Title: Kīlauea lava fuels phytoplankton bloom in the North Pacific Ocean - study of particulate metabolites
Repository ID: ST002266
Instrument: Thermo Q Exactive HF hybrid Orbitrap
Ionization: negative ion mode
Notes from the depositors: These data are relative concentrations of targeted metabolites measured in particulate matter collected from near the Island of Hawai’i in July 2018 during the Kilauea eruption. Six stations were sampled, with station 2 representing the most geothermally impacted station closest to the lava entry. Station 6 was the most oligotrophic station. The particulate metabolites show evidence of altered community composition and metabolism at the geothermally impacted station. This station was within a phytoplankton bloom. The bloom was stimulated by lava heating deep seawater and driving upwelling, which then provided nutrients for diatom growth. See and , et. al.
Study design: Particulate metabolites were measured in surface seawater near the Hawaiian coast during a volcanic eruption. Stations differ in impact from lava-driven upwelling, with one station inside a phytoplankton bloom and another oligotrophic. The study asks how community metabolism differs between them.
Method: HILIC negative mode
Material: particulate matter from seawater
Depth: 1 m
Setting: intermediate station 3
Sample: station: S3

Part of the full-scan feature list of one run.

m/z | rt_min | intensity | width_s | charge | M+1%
98.9480 | 2.39 | 9.6e4 | 5 | - | -
74.9926 | 2.39 | 8.1e4 | 7 | - | -
86.0236 | 2.39 | 5.3e4 | 7 | - | -
209.0454 | 2.43 | 3.0e5 | 10 | - | -
169.0081 | 2.43 | 1.9e5 | 21 | - | -
214.0801 | 2.45 | 3.2e5 | 111 | - | -
256.0863 | 2.45 | 1.1e5 | 127 | - | -
61.1146 | 2.46 | 3.9e5 | 10 | - | -
377.1428 | 2.46 | 2.1e5 | 107 | - | -
61.0273 | 2.46 | 1.6e5 | 9 | - | -
102.0550 | 2.46 | 1.1e5 | 21 | - | -
242.8731 | 2.46 | 9.7e4 | 12 | - | -
135.0290 | 2.46 | 8.2e4 | 17 | - | -
128.0343 | 2.46 | 6.8e4 | 14 | - | -
61.0019 | 2.48 | 2.7e5 | 7 | - | -
88.0029 | 2.48 | 7.7e4 | 13 | - | -
157.0116 | 2.48 | 5.7e4 | 8 | - | -
174.9542 | 2.50 | 1.1e5 | 23 | - | -
60.8695 | 2.51 | 2.7e5 | 4 | - | -
152.0346 | 2.51 | 9.6e4 | 32 | - | -
60.9787 | 2.53 | 1.0e5 | 13 | - | -
60.9740 | 2.54 | 8.6e4 | 7 | - | -
199.1700 | 2.54 | 8.6e4 | 13 | - | -
61.0270 | 2.57 | 2.2e5 | 33 | - | -
74.9926 | 2.57 | 9.0e4 | 7 | - | -
61.0091 | 2.57 | 8.7e4 | 11 | - | -
156.9957 | 2.60 | 9.3e4 | 14 | - | -
140.0708 | 2.60 | 7.2e4 | 13 | - | -
125.8990 | 2.62 | 1.3e5 | 56 | - | -
89.0233 | 2.62 | 7.7e4 | 45 | - | -
156.9430 | 2.64 | 8.8e4 | 19 | - | -
212.8719 | 2.64 | 7.2e4 | 19 | - | -
124.9907 | 2.64 | 7.2e4 | 11 | - | -
236.8706 | 2.64 | 7.1e4 | 8 | - | -
61.0359 | 2.65 | 1.7e5 | 7 | - | -
96.9838 | 2.65 | 6.8e4 | 12 | - | -
60.8696 | 2.67 | 3.8e5 | 5 | - | -
61.0268 | 2.67 | 2.0e5 | 21 | - | -
258.0987 | 2.67 | 9.7e4 | 29 | - | -
109.0397 | 2.68 | 3.2e5 | 5 | - | -
132.0558 | 2.68 | 2.4e5 | 4 | - | -
82.0287 | 2.68 | 2.0e5 | 9 | - | -
120.0557 | 2.68 | 1.1e5 | 9 | - | -
196.9033 | 2.68 | 7.9e4 | 21 | - | -
235.9537 | 2.71 | 6.7e4 | 7 | - | -
143.9149 | 2.71 | 5.5e4 | 10 | - | -
156.9431 | 2.73 | 6.1e4 | 11 | - | -
328.0170 | 2.74 | 9.6e4 | 7 | - | -
283.6296 | 2.74 | 9.3e4 | 379 | - | -
199.1699 | 2.76 | 9.6e4 | 11 | - | -
325.1849 | 2.77 | 7.7e4 | 37 | - | -
132.8669 | 2.77 | 7.1e4 | 31 | - | -
208.9343 | 2.82 | 9.2e4 | 29 | - | -
411.0903 | 2.82 | 7.4e4 | 13 | - | -
95.0239 | 2.82 | 5.9e4 | 13 | - | -
117.0910 | 2.84 | 6.5e4 | 11 | - | -
560.8765 | 2.87 | 2.0e5 | 46 | - | -
154.9979 | 2.88 | 8.9e4 | 4 | - | -
61.0082 | 2.88 | 8.7e4 | 10 | - | -
88.0028 | 2.88 | 5.5e4 | 11 | - | -
61.1145 | 2.90 | 3.8e5 | 9 | - | -
426.8391 | 2.90 | 1.0e5 | 32 | - | -
171.1020 | 2.90 | 6.2e4 | 9 | - | -
156.9957 | 2.91 | 9.6e4 | 13 | - | -
87.0076 | 2.91 | 7.5e4 | 51 | - | -
156.0658 | 2.91 | 6.6e4 | 18 | - | -
61.0358 | 2.93 | 1.3e5 | 6 | - | -
328.0169 | 2.93 | 9.2e4 | 7 | - | -
60.8695 | 2.95 | 3.3e5 | 13 | - | -
125.0347 | 2.95 | 1.5e5 | 23 | - | -
134.8937 | 2.95 | 8.5e4 | 57 | - | -
235.9537 | 2.95 | 6.9e4 | 12 | - | -
96.9837 | 2.95 | 6.6e4 | 7 | - | -
338.9100 | 2.96 | 9.0e4 | 18 | - | -
60.9766 | 2.96 | 8.9e4 | 9 | - | -
101.0233 | 2.96 | 6.5e4 | 12 | - | -
60.9570 | 2.98 | 1.6e5 | 16 | - | -
199.1699 | 2.99 | 1.2e5 | 72 | - | -
312.1710 | 2.99 | 9.4e4 | 22 | - | -
61.0269 | 3.01 | 2.0e5 | 22 | - | -
61.0041 | 3.01 | 9.2e4 | 9 | - | -
143.9148 | 3.01 | 8.6e4 | 13 | - | -
117.0183 | 3.02 | 8.8e4 | 85 | - | -
123.9011 | 3.04 | 2.5e5 | 120 | - | -
126.9862 | 3.04 | 1.2e5 | 11 | - | -
336.0801 | 3.04 | 1.1e5 | 10 | - | -
346.8722 | 3.04 | 9.2e4 | 7 | - | -
196.9031 | 3.04 | 5.9e4 | 9 | - | -
107.0352 | 3.05 | 2.9e5 | 8 | - | -
105.9349 | 3.05 | 1.1e5 | 72 | - | -
428.8372 | 3.05 | 1.1e5 | 32 | - | -
203.8686 | 3.05 | 8.2e4 | 12 | - | -
227.8019 | 3.07 | 1.4e5 | 51 | - | -
98.9547 | 3.07 | 1.2e5 | 13 | - | -
237.8715 | 3.07 | 7.2e4 | 13 | - | -
148.1124 | 3.07 | 6.5e4 | 13 | - | -
102.0550 | 3.09 | 1.1e5 | 34 | - | -
137.9396 | 3.09 | 9.7e4 | 38 | - | -
109.0397 | 3.10 | 1.5e5 | 7 | - | -
562.8746 | 3.12 | 1.5e5 | 10 | - | -
79.9562 | 3.12 | 1.3e5 | 33 | - | -
61.1145 | 3.13 | 3.8e5 | 14 | - | -
165.0188 | 3.15 | 8.2e4 | 7 | - | -
211.2826 | 3.15 | 5.8e4 | 7 | - | -
60.9475 | 3.16 | 1.6e5 | 11 | - | -
346.8721 | 3.16 | 8.6e4 | 6 | - | -
152.0345 | 3.16 | 7.8e4 | 34 | - | -
186.1132 | 3.18 | 2.2e5 | 21 | - | -
214.0799 | 3.19 | 2.5e5 | 32 | - | -
127.0027 | 3.19 | 8.6e4 | 8 | - | -
121.0285 | 3.21 | 3.1e5 | 37 | - | -
140.0095 | 3.21 | 2.0e5 | 21 | - | -
411.0904 | 3.21 | 9.8e4 | 8 | - | -
78.9657 | 3.24 | 1.2e5 | 7 | - | -
328.0168 | 3.24 | 7.4e4 | 18 | - | -
209.0454 | 3.26 | 2.0e5 | 16 | - | -
226.1086 | 3.26 | 6.0e4 | 7 | - | -
75.0076 | 3.27 | 3.5e5 | 65 | - | -
61.0359 | 3.29 | 1.4e5 | 23 | - | -
192.9110 | 3.30 | 8.9e4 | 7 | - | -
155.9461 | 3.30 | 6.5e4 | 13 | - | -
115.0390 | 3.30 | 5.3e4 | 6 | - | -
61.0268 | 3.32 | 1.4e5 | 11 | - | -
61.9980 | 3.33 | 1.2e5 | 9 | - | -
238.1087 | 3.33 | 9.8e4 | 15 | - | -
129.0911 | 3.33 | 9.3e4 | 15 | - | -
265.1483 | 3.33 | 8.4e4 | 35 | - | -
284.2681 | 3.35 | 3.0e5 | 207 | - | -
281.2488 | 3.37 | 9.1e4 | 14 | - | -
357.0623 | 3.38 | 1.6e5 | 15 | - | -
426.8388 | 3.38 | 7.2e4 | 6 | - | -
346.8723 | 3.38 | 6.9e4 | 12 | - | -
156.9432 | 3.38 | 5.9e4 | 6 | - | -
182.0124 | 3.40 | 2.5e5 | 23 | - | -
208.9342 | 3.40 | 6.4e4 | 12 | - | -
60.9670 | 3.41 | 2.1e5 | 9 | - | -
121.9818 | 3.41 | 1.1e5 | 5 | - | -
89.0233 | 3.41 | 1.1e5 | 49 | - | -
61.0269 | 3.43 | 1.8e5 | 9 | - | -
61.1145 | 3.44 | 4.0e5 | 7 | - | -
107.0352 | 3.44 | 2.3e5 | 8 | - | -
132.8669 | 3.44 | 7.5e4 | 8 | - | -
311.1692 | 3.44 | 7.0e4 | 8 | - | -
98.0236 | 3.46 | 9.1e4 | 18 | - | -
355.0986 | 3.51 | 1.3e5 | 29 | - | -
239.1130 | 3.51 | 6.0e4 | 15 | - | -
78.9657 | 3.52 | 9.4e4 | 13 | - | -
562.8754 | 3.52 | 8.2e4 | 11 | - | -
126.9041 | 3.54 | 3.4e5 | 10 | - | -
233.1546 | 3.55 | 7.9e4 | 8 | - | -
115.0391 | 3.55 | 7.0e4 | 9 | - | -
192.9110 | 3.57 | 6.8e4 | 20 | - | -
60.9672 | 3.60 | 2.3e5 | 8 | - | -
96.9837 | 3.60 | 7.1e4 | 7 | - | -
133.9908 | 3.61 | 1.9e5 | 15 | - | -
239.1131 | 3.61 | 6.3e4 | 8 | - | -
238.8701 | 3.61 | 6.3e4 | 13 | - | -
235.9537 | 3.63 | 1.0e5 | 32 | - | -
208.9342 | 3.65 | 8.8e4 | 25 | - | -
61.1146 | 3.66 | 3.9e5 | 9 | - | -
212.8721 | 3.66 | 5.7e4 | 7 | - | -
84.0079 | 3.68 | 1.2e5 | 78 | - | -
201.1242 | 3.68 | 1.1e5 | 19 | - | -
112.9982 | 3.68 | 7.0e4 | 10 | - | -
265.1484 | 3.69 | 1.1e5 | 21 | - | -
226.1084 | 3.69 | 6.9e4 | 7 | - | -
411.0903 | 3.71 | 1.0e5 | 6 | - | -
155.9462 | 3.71 | 7.5e4 | 12 | - | -
141.0740 | 3.72 | 1.6e5 | 9 | - | -
134.8937 | 3.72 | 9.1e4 | 34 | - | -
137.9396 | 3.72 | 7.7e4 | 7 | - | -
124.9904 | 3.72 | 7.6e4 | 12 | - | -
196.9033 | 3.75 | 4.4e4 | 7 | - | -
129.0911 | 3.77 | 1.1e5 | 13 | - | -
61.0047 | 3.79 | 9.9e4 | 9 | - | -
281.2489 | 3.80 | 1.1e5 | 18 | - | -
240.8707 | 3.80 | 6.0e4 | 6 | - | -
221.0819 | 3.82 | 2.6e5 | 6 | - | -
60.9671 | 3.82 | 1.8e5 | 7 | - | -
136.9905 | 3.82 | 8.5e4 | 7 | - | -
135.0290 | 3.83 | 5.4e4 | 11 | - | -
93.0447 | 3.86 | 2.8e5 | 18 | - | -
60.9474 | 3.86 | 1.3e5 | 7 | - | -
61.0095 | 3.86 | 1.2e5 | 14 | - | -
117.0911 | 3.88 | 8.4e4 | 11 | - | -
277.0103 | 3.88 | 6.6e4 | 4 | - | -
184.0071 | 3.89 | 1.1e5 | 5 | - | -
265.1484 | 3.89 | 1.1e5 | 15 | - | -
227.8025 | 3.91 | 1.0e5 | 8 | - | -
206.0465 | 3.94 | 1.7e5 | 22 | - | -
60.9737 | 3.94 | 1.2e5 | 22 | - | -
238.1087 | 3.94 | 1.1e5 | 61 | - | -
60.9670 | 3.96 | 2.3e5 | 10 | - | -
212.8719 | 3.96 | 7.9e4 | 23 | - | -
273.0768 | 3.96 | 6.7e4 | 15 | - | -
137.0347 | 3.97 | 3.4e5 | 34 | - | -
280.2650 | 3.97 | 1.1e5 | 86 | - | -
79.9562 | 3.97 | 8.9e4 | 12 | - | -
148.1124 | 3.97 | 8.4e4 | 16 | - | -
60.9567 | 3.99 | 2.3e5 | 54 | - | -
109.0397 | 3.99 | 2.1e5 | 8 | - | -
249.0983 | 3.99 | 2.1e5 | 66 | - | -
96.9837 | 3.99 | 9.4e4 | 47 | - | -
98.0236 | 3.99 | 9.0e4 | 64 | - | -
143.0705 | 3.99 | 5.2e4 | 7 | - | -
355.0985 | 4.00 | 1.1e5 | 41 | - | -
107.0352 | 4.04 | 2.8e5 | 10 | - | -
83.0239 | 4.04 | 2.7e5 | 15 | - | -
227.7998 | 4.04 | 1.3e5 | 64 | - | -
473.2833 | 4.04 | 1.0e5 | 23 | - | -
87.0076 | 4.04 | 7.6e4 | 19 | - | -
88.0029 | 4.05 | 9.3e4 | 15 | - | -
249.9703 | 4.07 | 2.4e5 | 140 | - | -
72.9919 | 4.07 | 7.9e4 | 7 | - | -
281.2491 | 4.08 | 8.5e4 | 8 | - | -
250.1451 | 4.08 | 6.9e4 | 13 | - | -
186.1132 | 4.10 | 2.8e5 | 15 | - | -
233.1544 | 4.10 | 7.7e4 | 9 | - | -
156.9432 | 4.10 | 7.6e4 | 29 | - | -
235.9538 | 4.11 | 8.3e4 | 7 | - | -
192.9118 | 4.11 | 7.7e4 | 25 | - | -
328.0172 | 4.13 | 6.0e4 | 11 | - | -
194.9104 | 4.14 | 9.1e4 | 10 | - | -
61.0268 | 4.16 | 2.2e5 | 39 | - | -
164.0347 | 4.16 | 1.3e5 | 37 | - | -
60.9747 | 4.17 | 1.4e5 | 6 | - | -
61.0044 | 4.17 | 1.3e5 | 15 | - | -
79.9562 | 4.17 | 9.9e4 | 66 | - | -
129.0912 | 4.17 | 7.2e4 | 8 | - | -
262.0997 | 4.19 | 6.6e4 | 11 | - | -
123.9011 | 4.21 | 2.7e5 | 62 | - | -
277.0104 | 4.21 | 1.4e5 | 9 | - | -
61.0091 | 4.21 | 1.4e5 | 13 | - | -
208.9342 | 4.21 | 9.5e4 | 13 | - | -
311.1690 | 4.21 | 6.9e4 | 10 | - | -
105.9349 | 4.22 | 1.2e5 | 63 | - | -
72.9919 | 4.22 | 9.8e4 | 13 | - | -
338.9100 | 4.24 | 1.4e5 | 57 | - | -
280.2649 | 4.24 | 8.8e4 | 12 | - | -
235.9538 | 4.24 | 7.6e4 | 5 | - | -
95.9511 | 4.25 | 8.9e4 | 6 | - | -
61.0170 | 4.27 | 3.8e5 | 12 | - | -
214.0802 | 4.27 | 2.9e5 | 111 | - | -
310.9025 | 4.27 | 1.1e5 | 13 | - | -
292.8919 | 4.27 | 9.6e4 | 33 | - | -
88.0029 | 4.27 | 6.9e4 | 6 | - | -
60.9670 | 4.28 | 2.6e5 | 13 | - | -
562.8741 | 4.28 | 1.7e5 | 8 | - | -
426.8393 | 4.28 | 1.5e5 | 16 | - | -
125.8990 | 4.28 | 1.4e5 | 16 | - | -
60.8696 | 4.30 | 3.9e5 | 7 | - | -
99.9247 | 4.30 | 2.2e5 | 129 | - | -
428.8375 | 4.30 | 1.3e5 | 16 | - | -
168.0592 | 4.30 | 5.4e4 | 15 | - | -
203.8687 | 4.31 | 1.1e5 | 28 | - | -
212.8344 | 4.31 | 7.3e4 | 7 | - | -
60.9474 | 4.33 | 1.4e5 | 5 | - | -
205.8671 | 4.33 | 9.9e4 | 9 | - | -
60.9740 | 4.36 | 1.1e5 | 28 | - | -
184.0069 | 4.36 | 7.8e4 | 31 | - | -
237.8715 | 4.36 | 7.6e4 | 6 | - | -
117.0183 | 4.38 | 9.3e4 | 72 | - | -
214.8326 | 4.38 | 7.9e4 | 7 | - | -
60.8704 | 4.39 | 3.5e5 | 6 | - | -
215.0922 | 4.39 | 9.5e4 | 47 | - | -
107.0353 | 4.39 | 8.9e4 | 13 | - | -
281.2490 | 4.39 | 8.1e4 | 8 | - | -
122.0238 | 4.41 | 9.0e4 | 32 | - | -
156.9431 | 4.41 | 7.9e4 | 17 | - | -
193.0663 | 4.42 | 1.1e5 | 26 | - | -
355.0987 | 4.44 | 1.1e5 | 10 | - | -
60.9796 | 4.44 | 9.0e4 | 6 | - | -
325.1849 | 4.47 | 7.7e4 | 12 | - | -
256.0863 | 4.48 | 1.1e5 | 22 | - | -
60.8696 | 4.50 | 3.8e5 | 17 | - | -
60.9674 | 4.50 | 2.5e5 | 14 | - | -
87.0076 | 4.50 | 1.1e5 | 38 | - | -
139.0315 | 4.50 | 1.1e5 | 22 | - | -
165.0187 | 4.50 | 7.9e4 | 14 | - | -
212.8717 | 4.50 | 7.2e4 | 6 | - | -
60.9666 | 4.52 | 2.2e5 | 26 | - | -
92.0495 | 4.52 | 1.3e5 | 17 | - | -
157.0117 | 4.52 | 9.0e4 | 9 | - | -
346.8724 | 4.53 | 1.2e5 | 27 | - | -
132.8670 | 4.53 | 7.2e4 | 20 | - | -
89.0232 | 4.55 | 9.4e4 | 20 | - | -
235.9537 | 4.55 | 8.7e4 | 25 | - | -
134.8938 | 4.55 | 7.5e4 | 15 | - | -
211.2824 | 4.55 | 7.1e4 | 27 | - | -
61.0270 | 4.56 | 2.0e5 | 30 | - | -
228.0701 | 4.56 | 1.2e5 | 98 | - | -
60.9782 | 4.56 | 8.8e4 | 21 | - | -
227.7953 | 4.58 | 1.3e5 | 25 | - | -
137.0267 | 4.58 | 6.4e4 | 10 | - | -
60.9739 | 4.59 | 1.3e5 | 23 | - | -
411.0905 | 4.61 | 1.0e5 | 38 | - | -
311.1692 | 4.61 | 8.9e4 | 12 | - | -
94.0287 | 4.61 | 8.6e4 | 9 | - | -
107.0352 | 4.62 | 3.4e5 | 7 | - | -
168.0594 | 4.64 | 1.2e5 | 14 | - | -
233.1545 | 4.64 | 7.9e4 | 11 | - | -
96.9838 | 4.64 | 7.0e4 | 8 | - | -
240.8709 | 4.66 | 7.6e4 | 36 | - | -
61.0094 | 4.67 | 1.4e5 | 26 | - | -
60.9474 | 4.69 | 1.8e5 | 11 | - | -
217.1194 | 4.69 | 9.0e4 | 20 | - | -
239.1402 | 4.70 | 3.2e5 | 318 | - | -
196.9028 | 4.70 | 6.2e4 | 12 | - | -
137.9396 | 4.75 | 1.0e5 | 61 | - | -
140.0095 | 4.76 | 1.3e5 | 25 | - | -
84.0079 | 4.76 | 1.1e5 | 56 | - | -
152.0346 | 4.76 | 9.4e4 | 122 | - | -
325.1848 | 4.76 | 9.4e4 | 8 | - | -
91.0290 | 4.76 | 6.7e4 | 6 | - | -
239.1132 | 4.76 | 5.4e4 | 11 | - | -
112.9982 | 4.76 | 4.9e4 | 7 | - | -
74.9896 | 4.78 | 2.0e5 | 10 | - | -
61.0268 | 4.78 | 1.7e5 | 15 | - | -
473.2833 | 4.78 | 1.2e5 | 58 | - | -
212.8719 | 4.78 | 7.1e4 | 11 | - | -
61.0017 | 4.79 | 2.1e5 | 8 | - | -
194.0757 | 4.81 | 2.3e5 | 40 | - | -
196.0646 | 4.83 | 7.0e4 | 9 | - | -
132.0558 | 4.86 | 1.6e5 | 6 | - | -
134.8937 | 4.86 | 6.7e4 | 10 | - | -
165.0187 | 4.86 | 6.2e4 | 7 | - | -
148.1124 | 4.89 | 7.4e4 | 26 | - | -
227.7926 | 4.90 | 8.9e4 | 16 | - | -
208.9343 | 4.92 | 1.2e5 | 41 | - | -
118.9259 | 4.92 | 1.0e5 | 65 | - | -
61.0038 | 4.95 | 1.8e5 | 20 | - | -
115.0391 | 4.95 | 1.3e5 | 45 | - | -
265.1483 | 4.95 | 7.7e4 | 11 | - | -
170.0818 | 4.95 | 5.2e4 | 5 | - | -
83.0239 | 4.97 | 2.8e5 | 14 | - | -
60.9672 | 4.97 | 2.0e5 | 6 | - | -
109.0397 | 4.97 | 1.3e5 | 7 | - | -
61.0271 | 4.98 | 2.0e5 | 13 | - | -
60.9666 | 4.98 | 1.6e5 | 12 | - | -
348.8700 | 4.98 | 8.1e4 | 19 | - | -
184.0070 | 4.98 | 7.9e4 | 27 | - | -
60.9786 | 5.01 | 1.1e5 | 16 | - | -
156.9432 | 5.01 | 8.3e4 | 26 | - | -
232.9247 | 5.03 | 2.0e5 | 37 | - | -
137.9397 | 5.03 | 1.2e5 | 7 | - | -
292.8919 | 5.03 | 1.1e5 | 35 | - | -
136.9358 | 5.03 | 7.7e4 | 9 | - | -
128.0343 | 5.03 | 6.8e4 | 12 | - | -
117.0184 | 5.03 | 6.1e4 | 9 | - | -
174.9542 | 5.04 | 1.5e5 | 23 | - | -
60.9743 | 5.04 | 1.2e5 | 35 | - | -
192.9109 | 5.04 | 8.2e4 | 12 | - | -
196.9032 | 5.04 | 6.8e4 | 16 | - | -
96.9837 | 5.06 | 1.1e5 | 30 | - | -
203.8687 | 5.06 | 7.9e4 | 19 | - | -
239.1131 | 5.06 | 6.3e4 | 8 | - | -
357.0623 | 5.07 | 2.0e5 | 24 | - | -
310.9024 | 5.07 | 9.3e4 | 31 | - | -
61.0268 | 5.09 | 2.0e5 | 34 | - | -
60.9572 | 5.09 | 1.4e5 | 6 | - | -
155.9462 | 5.09 | 1.2e5 | 55 | - | -
346.8723 | 5.11 | 1.1e5 | 26 | - | -
411.0904 | 5.11 | 1.0e5 | 18 | - | -
173.9569 | 5.12 | 1.8e5 | 37 | - | -
311.1695 | 5.12 | 8.8e4 | 14 | - | -
240.8709 | 5.12 | 7.2e4 | 6 | - | -
61.9981 | 5.15 | 1.3e5 | 15 | - | -
61.0046 | 5.15 | 1.3e5 | 30 | - | -
61.0076 | 5.15 | 9.2e4 | 24 | - | -
98.0236 | 5.15 | 8.6e4 | 19 | - | -
280.2650 | 5.17 | 1.1e5 | 141 | - | -
238.1088 | 5.21 | 8.7e4 | 13 | - | -
217.8358 | 5.23 | 2.8e5 | 13 | - | -
73.0283 | 5.23 | 2.4e5 | 58 | - | -
60.9475 | 5.23 | 2.0e5 | 24 | - | -
61.0359 | 5.23 | 1.9e5 | 9 | - | -
84.0079 | 5.23 | 1.1e5 | 41 | - | -
443.6446 | 5.25 | 1.9e5 | 8 | - | -
134.8938 | 5.25 | 7.7e4 | 30 | - | -
233.1547 | 5.25 | 7.4e4 | 6 | - | -
61.0170 | 5.26 | 3.4e5 | 14 | - | -
300.8708 | 5.26 | 1.6e5 | 9 | - | -
440.8065 | 5.26 | 1.1e5 | 7 | - | -
61.0091 | 5.26 | 9.9e4 | 15 | - | -
445.6425 | 5.26 | 9.1e4 | 6 | - | -
148.1124 | 5.26 | 4.9e4 | 12 | - | -
60.9672 | 5.28 | 2.4e5 | 14 | - | -
188.9050 | 5.28 | 1.8e5 | 8 | - | -
211.8826 | 5.28 | 1.1e5 | 6 | - | -
337.9937 | 5.28 | 8.9e4 | 7 | - | -
117.0183 | 5.28 | 7.1e4 | 6 | - | -
438.8081 | 5.29 | 2.1e5 | 9 | - | -
88.0028 | 5.29 | 7.1e4 | 6 | - | -
226.8302 | 5.31 | 1.3e5 | 10 | - | -
360.7152 | 5.31 | 1.1e5 | 13 | - | -
109.0397 | 5.32 | 1.5e5 | 6 | - | -
362.7149 | 5.32 | 9.9e4 | 10 | - | -
224.8035 | 5.34 | 1.4e5 | 14 | - | -
60.8695 | 5.35 | 3.4e5 | 6 | - | -
63.9914 | 5.37 | 1.6e5 | 17 | - | -
